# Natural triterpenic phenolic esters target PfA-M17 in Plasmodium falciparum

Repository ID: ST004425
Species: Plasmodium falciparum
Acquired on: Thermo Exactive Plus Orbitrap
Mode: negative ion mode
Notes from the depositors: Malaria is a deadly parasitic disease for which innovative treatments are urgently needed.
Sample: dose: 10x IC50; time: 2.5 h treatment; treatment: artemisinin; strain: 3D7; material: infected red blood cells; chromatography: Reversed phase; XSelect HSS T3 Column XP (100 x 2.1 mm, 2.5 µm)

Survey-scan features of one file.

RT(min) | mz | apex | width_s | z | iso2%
21.20 | 493.327 | 4.9e5 | 6 | 1 | -
21.21 | 443.303 | 1.4e6 | 5 | 1 | 29
21.21 | 399.358 | 1.2e6 | 5 | - | -
21.22 | 391.273 | 1.7e6 | 8 | 1 | 31
21.22 | 334.239 | 1.2e6 | 6 | 1 | -
21.22 | 663.566 | 4.1e5 | 5 | 1 | -
21.23 | 378.247 | 4.7e5 | 5 | - | -
21.24 | 835.531 | 1.6e6 | 67 | - | -
21.24 | 433.307 | 9.8e5 | 6 | 1 | -
21.24 | 393.311 | 8.7e5 | 8 | 1 | -
21.26 | 674.181 | 4.0e6 | 11 | 1 | -
21.26 | 465.332 | 3.2e6 | 6 | 1 | -
21.26 | 317.249 | 2.3e6 | 8 | 1 | -
21.26 | 632.171 | 1.6e6 | 10 | 1 | 8
21.26 | 646.187 | 1.2e6 | 10 | 1 | 8
21.26 | 368.280 | 6.9e5 | 13 | 1 | -
21.26 | 470.358 | 6.6e5 | 7 | 1 | -
21.26 | 337.205 | 6.3e5 | 5 | - | -
21.28 | 316.253 | 5.2e5 | 8 | - | -
21.29 | 319.227 | 2.9e6 | 8 | 1 | -
21.29 | 399.285 | 1.7e6 | 7 | 1 | -
21.29 | 407.267 | 5.8e5 | 6 | - | -
21.29 | 427.316 | 1.4e6 | 11 | 1 | -
21.29 | 404.304 | 1.4e6 | 5 | - | -
21.29 | 431.311 | 1.3e6 | 5 | 1 | -
21.29 | 297.242 | 5.6e5 | 6 | - | -
21.29 | 406.301 | 4.5e5 | 5 | 1 | 28
21.30 | 425.301 | 2.3e6 | 5 | 1 | -
21.30 | 428.348 | 1.3e6 | 5 | 1 | -
21.30 | 492.404 | 5.7e5 | 6 | 1 | -
21.30 | 368.327 | 4.4e5 | 5 | - | -
21.31 | 474.395 | 1.1e6 | 7 | - | -
21.31 | 518.401 | 4.8e5 | 6 | - | -
21.32 | 475.391 | 4.3e6 | 7 | 1 | 4
21.32 | 526.457 | 2.6e6 | 7 | 1 | -
21.32 | 411.358 | 8.0e5 | 8 | 1 | 19
21.32 | 468.379 | 7.8e5 | 7 | 1 | -
21.32 | 339.199 | 5.5e5 | 8 | 1 | -
21.32 | 290.175 | 5.1e5 | 5 | - | -
21.33 | 407.327 | 2.9e6 | 6 | 1 | -
21.33 | 441.332 | 1.4e6 | 7 | 1 | -
21.33 | 519.398 | 1.0e6 | 7 | 1 | -
21.33 | 373.262 | 6.7e5 | 6 | - | -
21.33 | 439.353 | 6.0e5 | 6 | 1 | -
21.33 | 306.243 | 5.0e5 | 5 | 1 | -
21.33 | 837.702 | 4.1e5 | 5 | 1 | -
21.36 | 423.321 | 3.1e6 | 7 | 1 | 3
21.36 | 495.342 | 1.4e6 | 6 | 1 | -
21.36 | 412.318 | 8.7e5 | 5 | 1 | -
21.36 | 484.410 | 4.5e5 | 7 | 1 | -
21.37 | 769.676 | 2.4e6 | 5 | 1 | 12
21.37 | 401.337 | 8.2e5 | 6 | 1 | -
21.39 | 611.535 | 4.6e5 | 5 | 1 | -
21.40 | 418.290 | 1.1e6 | 7 | - | -
21.40 | 384.253 | 9.3e5 | 5 | 1 | -
21.40 | 346.238 | 4.5e5 | 6 | 1 | -
21.40 | 442.364 | 4.4e5 | 7 | 1 | -
21.41 | 443.347 | 3.5e6 | 5 | 1 | 4
21.41 | 582.447 | 3.2e6 | 6 | 1 | 6
21.41 | 515.405 | 4.8e5 | 6 | 1 | -
21.41 | 529.384 | 4.7e5 | 6 | 1 | -
21.41 | 825.739 | 4.4e5 | 5 | 1 | -
21.41 | 459.342 | 4.1e5 | 6 | 1 | -
21.41 | 297.254 | 4.0e5 | 7 | - | -
21.42 | 401.301 | 3.4e6 | 8 | 1 | -
21.42 | 469.436 | 2.0e6 | 8 | 1 | 5
21.42 | 473.322 | 1.0e6 | 6 | 1 | -
21.42 | 445.327 | 7.3e5 | 10 | 1 | -
21.42 | 360.274 | 4.1e5 | 6 | - | -
21.43 | 468.331 | 6.8e5 | 7 | 1 | -
21.43 | 628.525 | 6.8e5 | 4 | 1 | -
21.43 | 339.300 | 4.1e5 | 6 | - | -
21.44 | 272.222 | 2.9e6 | 5 | 1 | -
21.45 | 353.280 | 1.1e6 | 6 | 1 | -
21.45 | 481.363 | 8.2e5 | 12 | 1 | -
21.45 | 471.342 | 5.2e5 | 7 | 1 | -
21.45 | 783.692 | 3.7e6 | 5 | 1 | 13
21.45 | 386.290 | 6.4e5 | 7 | 1 | -
21.45 | 290.212 | 4.7e5 | 6 | - | -
21.45 | 349.249 | 4.2e5 | 6 | - | -
21.46 | 346.259 | 5.6e5 | 7 | 1 | -
21.48 | 459.335 | 5.3e5 | 5 | 1 | 36
21.48 | 470.431 | 4.3e5 | 7 | 1 | -
21.49 | 532.417 | 1.2e6 | 6 | - | -
21.49 | 503.422 | 6.4e5 | 6 | 1 | -
21.49 | 340.248 | 4.8e5 | 11 | 1 | -
21.50 | 254.248 | 4.0e6 | 6 | 1 | -
21.50 | 488.410 | 3.1e6 | 6 | - | -
21.50 | 855.785 | 2.4e6 | 5 | 1 | 17
21.50 | 533.413 | 2.2e6 | 7 | 1 | 5
21.50 | 324.253 | 7.8e5 | 6 | 1 | -
21.52 | 480.308 | 5.8e5 | 10 | - | -
21.52 | 509.392 | 4.1e5 | 7 | - | -
21.53 | 427.405 | 4.6e5 | 3 | 1 | -
21.56 | 338.269 | 1.0e6 | 6 | 1 | -
21.56 | 286.238 | 9.9e5 | 9 | 1 | -
21.56 | 373.270 | 8.5e5 | 6 | 1 | 14
21.56 | 582.376 | 8.2e5 | 10 | 1 | -
21.57 | 266.212 | 5.3e5 | 6 | 1 | -
21.58 | 346.240 | 1.4e6 | 5 | 1 | -
